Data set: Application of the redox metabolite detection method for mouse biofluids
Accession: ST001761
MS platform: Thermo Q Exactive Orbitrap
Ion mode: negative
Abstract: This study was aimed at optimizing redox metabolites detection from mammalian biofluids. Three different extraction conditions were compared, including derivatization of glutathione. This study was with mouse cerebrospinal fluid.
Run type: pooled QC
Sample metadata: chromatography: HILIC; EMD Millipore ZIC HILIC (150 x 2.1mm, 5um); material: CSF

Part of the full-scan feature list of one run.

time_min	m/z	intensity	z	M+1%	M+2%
9.58	359.044	2.1e6	1	12	-
9.58	135.971	1.1e6	-	-	-
9.58	152.989	1.0e6	-	-	-
9.58	169.992	1.0e6	-	-	-
9.58	426.938	9.9e5	1	18	12
9.58	375.039	9.3e5	-	-	-
9.58	145.015	8.7e5	-	-	-
9.58	175.018	7.7e5	-	-	-
9.76	145.015	1.1e6	-	-	-
9.83	91.022	8.3e5	-	-	-
9.90	394.966	7.9e6	1	16	9
9.93	91.022	8.6e5	1	3	-
9.98	111.009	1.3e6	-	-	-
10.02	394.966	2.3e7	1	16	8
10.02	306.986	1.7e6	1	12	8
10.02	145.014	1.2e6	-	-	-
10.02	578.961	1.0e6	1	24	14
10.02	135.030	9.8e5	-	-	-
10.02	135.971	8.3e5	-	-	-
10.02	426.955	7.8e5	1	17	-
10.02	257.982	7.8e5	1	16	25
10.02	115.004	7.1e5	-	-	-
10.04	385.063	1.3e6	1	12	5
10.04	375.038	9.1e5	1	14	2
10.06	87.009	3.4e6	-	-	-
10.09	101.024	1.1e6	-	-	-
10.09	143.108	7.5e5	-	-	-
10.13	165.041	1.6e6	1	5	-
10.13	148.033	8.1e5	1	17	-
10.15	409.044	3.2e6	1	16	4
10.15	427.054	1.1e6	1	13	4
10.17	191.020	1.8e7	1	7	1
10.17	129.019	1.1e7	1	5	1
10.17	209.030	4.7e6	1	7	2
10.17	99.009	1.3e6	1	5	-
10.17	145.014	1.2e6	-	-	-
10.17	408.047	8.4e5	-	-	-
10.19	383.047	1.9e6	-	-	-
10.19	419.069	1.1e6	-	-	-
10.20	147.030	1.5e7	-	-	-
10.20	87.009	3.9e6	1	3	-
10.20	94.981	2.8e6	-	-	-
10.20	401.058	2.3e6	1	15	4
10.20	391.033	2.2e6	1	15	-
10.20	85.030	8.5e5	-	-	-
10.24	394.966	2.6e7	1	17	8
10.24	306.986	2.1e6	1	13	9
10.24	257.982	1.2e6	1	12	24
10.28	163.025	7.8e5	1	7	-
10.35	105.019	8.7e5	-	-	-
10.42	175.025	1.7e7	1	7	1
10.57	394.966	9.0e6	1	15	8
10.57	135.971	7.7e5	-	-	-
10.57	91.022	7.6e5	-	-	-
10.64	133.015	8.2e5	-	-	-
10.77	394.966	8.6e6	1	17	8
10.79	94.981	2.7e6	-	-	-
10.86	91.022	9.2e5	-	-	-
10.86	143.108	7.4e5	-	-	-
10.88	437.019	1.2e6	-	-	-
10.90	135.030	3.9e7	1	5	1
10.90	207.015	9.3e6	1	7	1
10.92	394.966	1.1e7	1	16	8
10.92	306.986	8.1e5	1	12	9
10.92	391.034	7.5e5	-	-	-
10.93	423.023	1.6e7	1	13	3
10.93	422.027	3.9e6	-	-	-
11.22	94.981	2.4e6	-	-	-
11.41	175.025	5.3e6	-	-	-
11.52	88.988	7.8e5	-	-	-
11.66	88.988	3.8e6	1	2	1
11.66	288.950	7.6e5	-	-	-
11.74	88.988	3.9e6	-	-	-
11.77	94.981	2.1e6	-	-	-
11.81	138.971	1.1e6	1	2	-
11.81	153.997	9.9e5	-	-	-
11.88	96.960	1.1e6	-	-	-
11.95	191.021	1.0e6	1	7	-
11.99	394.967	6.5e6	1	14	8
11.99	91.022	8.3e5	-	-	-
12.14	94.982	2.2e6	-	-	-
12.17	197.988	1.7e7	1	8	4
12.25	175.027	3.3e7	1	7	1
12.25	394.970	1.0e7	1	15	8
12.25	153.998	2.4e6	1	6	-
12.25	135.031	1.1e6	1	5	-
12.25	115.005	9.2e5	-	-	-
12.25	135.973	8.3e5	-	-	-
12.25	306.989	7.6e5	1	16	7
12.28	91.023	7.6e5	1	3	4
12.36	175.020	7.3e5	-	-	-
12.47	175.026	2.3e7	1	7	1
12.47	394.969	1.4e7	1	15	7
12.47	153.998	1.4e6	-	-	-
12.47	306.988	9.9e5	1	15	10
12.47	135.031	8.7e5	-	-	-
12.47	135.972	8.5e5	-	-	-
12.47	191.022	7.4e5	-	-	-
12.72	198.006	1.4e6	1	9	1
12.79	394.972	8.6e6	1	15	8
12.98	94.981	2.0e6	-	-	-
13.01	91.022	7.3e5	-	-	-
13.09	394.966	2.2e7	1	16	8
13.09	175.025	2.0e7	1	7	1
13.09	306.986	1.7e6	1	10	9
13.09	153.997	1.4e6	1	6	-
13.09	257.982	7.7e5	1	13	26
13.09	135.031	7.5e5	-	-	-
13.09	143.109	7.0e5	-	-	-
13.27	394.967	8.9e7	1	16	8
13.27	175.025	5.3e7	1	7	1
13.27	306.986	7.6e6	1	12	9
13.27	153.997	6.4e6	-	-	-
13.27	257.982	4.7e6	-	-	-
13.27	197.987	3.6e6	1	8	5
13.27	135.030	2.3e6	1	4	-
13.27	115.004	1.5e6	-	-	-
13.27	571.000	1.3e6	-	-	-
13.27	259.985	1.2e6	-	-	-
13.27	169.992	1.1e6	-	-	-
13.27	135.972	1.1e6	-	-	-
13.27	426.939	7.6e5	-	-	-
13.27	152.989	7.5e5	-	-	-
13.27	351.059	7.0e5	-	-	-
13.30	94.981	2.0e6	-	-	-
13.74	394.968	3.4e6	1	17	8
13.85	94.981	1.9e6	-	-	-
13.91	394.969	4.4e6	1	17	8
13.96	94.982	1.9e6	-	-	-
14.02	394.972	4.9e6	1	15	8
14.05	91.023	7.4e5	-	-	-
14.14	394.968	5.6e7	1	17	8
14.14	306.988	4.3e6	1	12	8
14.14	257.983	2.4e6	1	11	28
14.14	571.002	1.1e6	-	-	-
14.15	175.028	1.5e7	-	-	-
14.20	94.982	2.0e6	-	-	-
14.30	394.970	2.1e8	1	17	8
14.30	306.989	1.9e7	1	13	9
14.30	257.985	1.6e7	1	15	22
14.30	153.999	1.6e7	1	7	5
14.30	197.989	7.6e6	1	7	4
14.30	176.030	5.6e6	1	16	-
14.30	169.994	3.5e6	-	-	-
14.30	571.005	2.8e6	1	23	6
14.30	152.991	2.6e6	-	-	-
14.30	115.005	2.4e6	-	-	-
14.30	229.989	1.6e6	-	-	-
14.30	426.943	1.6e6	1	16	11
14.30	321.989	1.3e6	1	10	-
14.30	260.996	1.3e6	1	11	-
14.30	276.991	1.2e6	-	-	-
14.30	359.048	1.1e6	1	15	-
14.30	350.980	1.0e6	-	-	-
14.30	175.035	9.8e5	-	-	-
14.30	364.996	8.3e5	1	40	-
14.30	319.052	8.1e5	-	-	-
14.30	416.952	7.6e5	-	-	-
14.30	351.062	7.2e5	1	11	-
14.32	219.176	1.5e6	-	-	-
14.37	394.967	1.2e8	1	16	8
14.37	306.986	9.1e6	1	12	8
14.37	257.982	6.7e6	1	12	24
14.37	571.000	1.1e6	-	-	-
14.37	91.023	7.5e5	-	-	-
14.37	135.972	7.3e5	-	-	-
14.37	260.993	7.3e5	1	17	-
14.37	157.124	7.0e5	-	-	-
14.37	143.109	6.9e5	1	13	-
14.54	394.968	1.8e7	1	16	8
14.54	306.987	1.3e6	1	11	8
14.58	94.981	1.9e6	-	-	-
14.65	394.968	5.4e6	1	15	8
14.75	410.961	1.8e6	1	18	9
14.75	213.982	9.0e5	1	7	-
14.93	94.981	1.9e6	-	-	-
15.43	91.022	7.9e5	-	-	-
15.71	91.022	7.9e5	-	-	-
15.73	394.966	4.5e6	1	15	9
16.13	94.981	1.7e6	-	-	-
16.18	175.025	4.4e6	1	6	1
16.36	91.022	7.9e5	-	-	-
16.78	394.967	3.0e6	-	-	-
17.06	91.022	7.8e5	-	-	-
17.14	94.981	1.6e6	-	-	-
17.32	91.023	7.3e5	-	-	-
17.42	94.982	1.6e6	-	-	-
17.47	91.023	7.4e5	-	-	-
17.59	219.177	1.4e6	-	-	-
17.62	175.027	3.0e6	-	-	-
17.62	394.969	1.6e6	1	13	8
17.84	94.981	1.6e6	-	-	-
17.84	91.022	8.0e5	-	-	-
17.97	91.022	7.2e5	-	-	-
18.07	91.023	7.7e5	-	-	-
18.30	94.982	1.4e6	-	-	-
18.35	94.981	1.4e6	-	-	-
18.35	91.023	7.0e5	-	-	-
18.37	175.026	1.8e6	-	-	-
18.50	94.981	1.5e6	-	-	-
18.72	94.981	1.5e6	-	-	-
18.77	91.022	7.7e5	-	-	-
19.05	94.981	1.4e6	-	-	-
19.05	91.022	7.2e5	-	-	-
19.13	94.981	1.3e6	-	-	-
19.15	100.986	1.5e6	-	-	-
19.18	162.961	9.5e5	-	-	-
19.18	188.940	7.9e5	-	-	-
19.20	228.932	1.2e6	-	-	-
19.30	140.980	2.3e6	-	-	-
19.35	162.962	3.6e6	-	-	-
19.35	94.982	1.4e6	-	-	-
19.38	100.987	5.2e6	-	-	-
19.45	100.987	5.6e6	-	-	-
19.45	122.969	4.7e6	-	-	-
19.58	91.023	7.3e5	-	-	-
19.60	140.980	4.8e6	-	-	-
19.63	367.886	1.2e6	-	-	-
19.65	228.934	9.0e6	1	2	1
19.65	188.941	6.7e6	1	2	-
19.65	122.969	6.3e6	1	1	1
19.65	440.866	1.6e6	1	6	3
19.65	347.890	1.4e6	1	6	-
19.65	506.838	9.0e5	1	6	4
19.65	824.738	8.2e5	-	-	-
19.67	400.873	4.0e6	1	5	-
19.68	162.962	7.1e6	1	1	-
19.68	100.987	6.8e6	1	1	-
19.68	334.900	3.8e6	-	-	-
19.68	294.907	3.3e6	1	4	2
19.68	184.970	2.3e6	1	3	1
19.68	312.918	1.4e6	1	4	-
19.68	219.177	1.3e6	-	-	-
19.68	166.959	1.1e6	-	-	-
19.68	612.805	1.1e6	-	-	-
19.68	268.927	1.0e6	-	-	-
19.70	206.952	3.8e6	1	3	2
19.78	100.987	5.9e6	-	-	-
19.78	91.023	7.8e5	1	3	3
19.83	175.026	1.4e6	-	-	-
19.91	91.022	7.2e5	-	-	-
20.28	94.981	1.2e6	-	-	-
20.38	94.981	1.2e6	1	3	-
20.38	91.023	7.0e5	-	-	-
20.68	94.981	1.2e6	-	-	-
20.79	94.981	1.3e6	-	-	-
